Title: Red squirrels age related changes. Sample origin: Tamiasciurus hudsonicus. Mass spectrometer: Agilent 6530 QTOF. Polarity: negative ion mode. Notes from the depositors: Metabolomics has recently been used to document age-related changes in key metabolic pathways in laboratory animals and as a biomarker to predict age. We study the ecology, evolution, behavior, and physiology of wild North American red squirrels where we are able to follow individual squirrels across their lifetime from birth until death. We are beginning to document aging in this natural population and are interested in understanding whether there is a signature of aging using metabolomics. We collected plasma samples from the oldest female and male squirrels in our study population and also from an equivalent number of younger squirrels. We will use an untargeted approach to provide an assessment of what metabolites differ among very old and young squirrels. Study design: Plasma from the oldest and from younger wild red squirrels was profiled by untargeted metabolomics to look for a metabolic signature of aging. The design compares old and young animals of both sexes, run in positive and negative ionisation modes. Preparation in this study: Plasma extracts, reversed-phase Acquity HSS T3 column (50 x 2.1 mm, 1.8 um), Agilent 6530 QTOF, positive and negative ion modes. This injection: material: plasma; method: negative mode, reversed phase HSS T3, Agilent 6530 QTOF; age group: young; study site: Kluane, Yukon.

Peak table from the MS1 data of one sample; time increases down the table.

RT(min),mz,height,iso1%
24.22,818.532,6.4e3,-
24.22,712.492,5.4e3,42
24.22,488.262,2.0e3,-
24.22,768.549,1.3e3,62
24.23,790.523,6.4e3,-
24.23,619.460,1.3e3,41
24.24,868.534,5.6e3,51
24.24,792.519,2.7e3,-
24.25,763.551,2.3e3,49
24.25,870.570,1.6e3,-
24.26,362.946,3.1e3,-
24.26,884.522,2.8e3,-
24.26,841.562,2.2e3,59
24.26,348.949,1.8e3,-
24.26,956.519,1.7e3,-
24.26,102.954,1.5e3,-
24.27,962.535,3.8e3,56
24.27,952.506,1.3e3,-
24.27,215.957,1.3e3,-
24.28,365.342,5.4e3,28
24.28,738.621,4.3e3,-
24.28,538.298,3.0e3,49
24.28,163.898,3.0e3,-
24.28,838.562,2.2e3,62
24.28,134.890,1.4e3,-
24.28,145.927,1.4e3,-
24.28,376.925,1.4e3,-
24.29,144.923,6.3e3,-
24.29,119.908,2.4e3,-
24.29,838.556,1.8e3,73
24.29,698.911,1.8e3,-
24.29,428.187,1.3e3,31
24.30,844.535,3.0e3,-
24.30,766.526,2.9e3,50
24.30,912.512,1.9e3,-
24.30,712.636,1.8e3,43
24.30,817.556,8.2e3,-
24.30,886.537,2.5e3,-
24.30,835.524,1.8e3,-
24.31,739.549,6.2e3,-
24.31,818.549,4.7e3,-
24.31,722.667,3.1e3,52
24.31,741.550,2.4e3,52
24.31,159.946,1.8e3,-
24.31,807.543,1.4e3,-
24.31,804.539,1.4e3,-
24.32,134.866,2.6e3,-
24.32,882.548,1.6e3,61
24.33,740.542,2.8e3,-
24.33,115.956,1.3e3,-
24.34,145.928,1.4e3,-
24.35,986.538,2.9e3,60
24.35,134.870,2.4e3,-
24.35,908.521,1.9e3,64
24.35,348.954,1.4e3,-
24.35,980.513,1.4e3,57
24.35,348.949,1.6e3,-
24.35,753.551,1.5e3,58
24.36,876.575,7.0e3,50
24.36,830.565,2.4e3,-
24.39,896.557,3.0e3,45
24.40,173.927,7.6e3,-
24.40,770.516,2.5e3,62
24.40,147.927,1.3e3,-
24.41,724.611,1.8e3,49
24.42,708.498,3.2e3,44
24.43,148.929,1.3e3,-
24.44,102.936,1.4e3,-
24.44,148.934,1.3e3,-
24.45,734.514,5.4e3,42
24.47,619.426,2.4e3,35
24.47,333.211,1.7e3,-
24.48,305.179,2.1e3,-
24.48,862.441,1.9e3,-
24.48,684.497,1.2e3,49
24.49,696.498,6.4e3,52
24.49,609.398,1.7e3,41
24.49,696.605,1.7e3,56
24.49,773.577,1.4e3,-
24.50,722.514,7.4e3,46
24.50,572.483,6.9e3,32
24.50,888.559,3.1e3,-
24.50,726.513,2.1e3,56
24.50,772.589,2.1e3,-
24.50,782.499,1.9e3,42
24.50,752.532,1.4e3,47
24.50,889.533,1.3e3,-
24.50,814.562,5.4e3,45
24.51,813.556,3.0e3,-
24.51,860.526,1.8e3,-
24.51,862.537,1.6e3,-
24.51,932.519,1.4e3,-
24.51,706.541,1.3e3,-
24.52,836.582,1.8e3,68
24.52,159.946,1.5e3,-
24.53,938.534,2.2e3,65
24.53,218.954,1.9e3,-
24.53,421.328,1.6e3,-
24.53,207.051,1.4e3,-
24.54,842.549,8.2e3,50
24.54,920.565,6.9e3,52
24.54,353.343,4.1e3,36
24.54,710.516,2.1e3,52
24.54,988.555,1.3e3,-
24.55,845.544,1.7e3,-
24.55,790.559,7.6e3,57
24.56,147.927,1.4e3,-
24.57,752.639,2.1e3,65
24.59,725.535,1.5e3,-
24.59,702.510,1.2e3,50
24.65,964.552,1.9e3,62
24.65,958.536,1.3e3,74
24.66,526.276,7.6e3,42
24.66,900.536,3.7e3,57
24.66,134.866,2.9e3,-
24.66,519.401,2.3e3,-
24.66,914.526,2.0e3,-
24.66,118.925,1.5e3,-
24.67,843.581,6.6e3,-
24.67,598.495,5.6e3,40
24.67,473.400,4.8e3,-
24.67,744.551,3.5e3,45
24.67,864.579,2.7e3,53
24.67,611.433,1.6e3,-
24.67,739.627,1.3e3,-
24.68,504.269,8.0e3,30
24.68,767.555,7.5e3,-
24.68,797.557,7.4e3,-
24.68,792.545,5.6e3,45
24.68,507.274,5.5e3,30
24.68,814.552,5.2e3,-
24.68,799.582,4.5e3,-
24.68,421.227,4.1e3,23
24.68,714.513,4.1e3,-
24.68,736.525,2.8e3,65
24.68,794.564,2.6e3,-
24.68,679.516,2.5e3,39
24.68,795.555,2.2e3,66
24.68,788.552,2.2e3,-
24.68,658.555,2.1e3,-
24.68,531.274,2.1e3,49
24.68,715.541,2.1e3,62
24.68,730.539,1.8e3,-
24.68,279.232,1.8e3,-
24.68,991.740,1.8e3,-
24.68,377.271,1.7e3,-
24.68,293.181,1.6e3,-
24.68,805.574,1.5e3,-
24.68,581.371,1.5e3,-
24.68,529.281,1.5e3,-
24.68,912.563,1.4e3,63
24.68,784.544,1.4e3,-
24.68,807.565,1.4e3,-
24.69,192.928,7.3e3,-
24.69,813.560,7.2e3,-
24.69,883.540,6.4e3,-
24.69,119.036,5.9e3,-
24.69,755.544,5.7e3,57
24.69,179.055,5.3e3,-
24.69,987.714,5.1e3,66
24.69,734.514,4.7e3,57
24.69,757.560,3.7e3,54
24.69,102.935,3.6e3,-
24.69,845.554,3.2e3,-
24.69,789.559,3.0e3,-
24.69,800.567,2.9e3,72
24.69,225.062,2.9e3,-
24.69,787.544,2.3e3,-
24.69,431.192,2.3e3,-
24.69,599.320,2.2e3,34
24.69,411.243,1.8e3,-
24.69,979.716,1.8e3,64
24.69,657.485,1.8e3,-
24.69,215.034,1.7e3,-
24.69,349.221,1.5e3,-
24.69,850.570,1.4e3,-
24.69,875.578,1.4e3,-
24.69,667.463,1.3e3,-
24.69,982.734,1.3e3,-
24.70,483.275,6.0e3,32
24.70,110.976,5.2e3,-
24.70,283.264,4.8e3,-
24.70,255.232,4.3e3,-
24.70,351.251,3.7e3,18
24.70,148.929,3.3e3,-
24.70,621.307,3.0e3,37
24.70,571.292,2.9e3,-
24.70,194.924,2.7e3,-
24.70,180.899,2.7e3,-
24.70,895.574,2.6e3,-
24.70,190.928,2.6e3,-
24.70,911.571,2.4e3,-
24.70,477.304,2.4e3,-
24.70,859.542,2.3e3,-
24.70,337.207,2.2e3,-
24.70,977.686,2.1e3,-
24.70,403.164,2.0e3,-
24.70,597.308,2.0e3,-
24.70,761.535,1.9e3,-
24.70,978.717,1.8e3,-
24.70,705.546,1.8e3,62
24.70,180.972,1.6e3,-
24.70,281.247,1.5e3,-
24.70,563.304,1.5e3,-
24.70,89.024,1.2e3,-
24.70,542.288,6.7e3,46
24.70,826.564,4.9e3,73
24.70,857.526,4.2e3,56
24.70,323.219,3.3e3,-
24.70,751.541,2.5e3,-
24.70,337.205,2.3e3,26
24.70,478.300,2.3e3,-
24.70,890.555,2.2e3,-
24.70,760.531,2.1e3,-
24.70,985.693,2.0e3,72
24.70,761.538,2.0e3,-
24.70,305.182,2.0e3,-
24.70,916.621,1.9e3,80
24.70,762.538,1.9e3,-
24.70,654.567,1.8e3,-
24.70,870.550,1.8e3,-
24.70,871.566,1.5e3,67
24.70,783.561,1.4e3,-
24.70,307.193,1.4e3,-
24.71,134.891,4.4e3,-
24.71,832.546,4.4e3,-
24.71,898.568,2.3e3,69
24.71,985.703,2.1e3,67
24.71,307.195,1.8e3,-
24.71,868.569,1.7e3,74
24.71,142.928,1.5e3,-
24.72,562.296,4.4e3,34
24.72,132.868,2.8e3,-
24.72,906.600,2.6e3,73
24.72,136.898,2.6e3,-
24.72,870.448,2.5e3,56
24.72,530.276,2.1e3,-
24.72,836.564,2.1e3,-
24.72,837.563,2.0e3,58
24.72,591.460,1.8e3,-
24.72,115.921,1.7e3,-
24.72,615.433,1.4e3,-
24.72,763.558,1.4e3,-
24.72,500.295,1.4e3,-
24.72,433.212,1.4e3,-
24.72,576.276,1.3e3,-
24.73,128.950,3.2e3,-
24.73,132.936,3.2e3,-
24.73,221.946,2.9e3,-
24.73,98.939,2.9e3,-
24.73,512.283,2.8e3,55
24.73,488.280,2.5e3,-
24.73,691.533,2.3e3,47
24.73,391.289,2.0e3,-
24.73,909.577,2.0e3,-
24.73,566.261,2.0e3,-
24.73,377.275,1.4e3,-
24.73,633.470,1.3e3,-
24.74,552.270,2.0e3,43
24.74,690.511,1.7e3,-
24.75,846.553,5.5e3,50
24.75,134.866,3.1e3,-
24.75,618.523,2.7e3,54
24.75,786.566,2.1e3,-
24.75,161.045,1.3e3,-
24.77,159.947,2.0e3,-
24.77,952.550,1.4e3,63
24.77,946.537,1.3e3,52
24.78,774.538,2.9e3,-
24.78,171.945,1.5e3,-
24.78,902.523,1.3e3,54
24.79,207.051,1.3e3,-
24.81,147.927,1.6e3,-
24.82,964.545,1.9e3,57
24.83,819.559,6.0e3,78
24.83,586.498,3.0e3,43
24.83,836.577,1.5e3,-
24.83,914.522,1.4e3,-
24.83,362.946,1.4e3,-
24.84,812.582,8.0e3,62
24.85,801.612,6.5e3,-
24.85,102.942,1.8e3,-
24.86,712.528,1.5e3,-
24.87,790.544,7.4e3,54
24.87,768.546,1.9e3,-
24.88,788.580,7.1e3,54
24.88,760.527,5.9e3,47
24.89,780.555,1.3e3,-
24.90,744.553,1.9e3,-
24.90,774.544,6.9e3,49
24.91,890.526,2.5e3,60
24.91,767.651,1.6e3,-
24.91,513.289,1.4e3,53
24.92,837.648,5.9e3,59
24.92,467.286,2.5e3,-
24.92,818.633,2.4e3,75
24.92,468.288,1.8e3,41
24.93,757.705,2.5e3,48
24.93,824.582,1.7e3,84
24.94,817.593,1.6e3,-
24.94,934.533,1.5e3,53
24.94,403.333,1.4e3,-
24.95,940.550,3.1e3,48
24.95,862.543,2.7e3,43
24.95,778.589,1.5e3,-
24.95,554.292,1.9e3,46
24.96,736.529,5.3e3,48
24.96,777.608,2.0e3,-
24.96,802.566,1.8e3,-
24.97,906.587,2.7e3,62
24.97,827.623,1.7e3,-
24.97,483.275,1.3e3,-
24.98,231.931,2.7e3,-
24.98,163.898,2.1e3,-
24.98,134.865,1.9e3,-
24.98,119.908,1.9e3,-
24.99,946.579,7.9e3,66
24.99,868.565,6.5e3,50
24.99,936.552,1.6e3,59
24.99,134.890,1.6e3,-
24.99,818.577,1.5e3,-
24.99,964.538,1.3e3,79
24.99,348.950,1.3e3,-
25.00,339.200,1.3e3,25
25.00,842.592,4.5e3,46
25.00,174.954,4.1e3,-
25.00,362.947,2.4e3,28
25.00,203.973,1.6e3,-
25.00,171.944,1.6e3,-
25.01,115.956,1.6e3,-
25.01,882.595,1.5e3,-
25.01,102.945,1.4e3,-
25.02,672.580,4.7e3,46
25.02,779.568,1.6e3,-
25.03,750.544,7.6e3,50
25.03,622.542,1.4e3,41
25.04,922.578,5.6e3,47
25.04,712.528,4.6e3,47
25.04,794.565,1.7e3,-
25.04,916.534,1.5e3,53
25.05,748.530,6.1e3,65
25.05,659.490,4.0e3,37
25.05,649.461,1.3e3,34
25.05,102.937,1.3e3,-
25.05,810.531,1.5e3,54
25.06,774.545,3.4e3,51
25.06,941.541,1.3e3,52
25.10,281.249,2.4e3,-
25.10,752.638,1.4e3,52
25.10,614.450,1.3e3,-
25.10,914.476,1.3e3,59
25.12,762.545,3.1e3,59
25.15,643.572,1.6e3,-
25.15,712.529,5.6e3,52
25.16,834.598,1.4e3,-
25.17,613.448,2.7e3,-
25.18,714.543,4.2e3,41
25.18,642.568,3.2e3,-
25.18,890.474,1.8e3,-
25.19,750.546,5.1e3,53
25.19,774.546,3.2e3,57
25.20,810.528,3.4e3,47
25.20,780.556,2.0e3,48
25.20,800.625,1.9e3,-
25.21,823.566,3.1e3,-
25.21,836.582,1.6e3,49
25.22,916.540,3.3e3,58
25.22,794.567,1.9e3,60
25.22,132.868,1.6e3,-
25.22,922.579,1.4e3,-
25.23,670.563,1.4e3,37
25.24,880.607,6.6e3,54
25.24,888.563,4.1e3,44
25.24,174.953,4.0e3,-
25.24,159.949,2.2e3,-
25.24,764.576,1.8e3,62
25.25,738.544,4.0e3,48
25.25,960.550,1.5e3,-
25.25,966.565,2.8e3,-
25.25,792.554,2.5e3,68
25.25,756.554,1.7e3,64
25.25,890.548,1.2e3,-
25.26,812.577,1.9e3,65
25.26,788.579,1.4e3,69
25.28,770.568,2.9e3,47
25.28,102.940,2.0e3,-
25.29,700.529,3.7e3,46
25.29,808.564,3.7e3,54
25.29,730.541,3.1e3,46
25.30,886.578,4.8e3,-
25.30,802.590,2.8e3,55
25.30,844.593,1.8e3,58
25.30,769.556,1.8e3,-
25.30,714.546,3.1e3,49
25.30,904.539,1.3e3,56
25.31,967.568,1.5e3,49
25.32,115.956,1.7e3,-
25.33,174.953,4.4e3,12
25.33,203.972,2.5e3,-
25.33,860.544,1.7e3,-
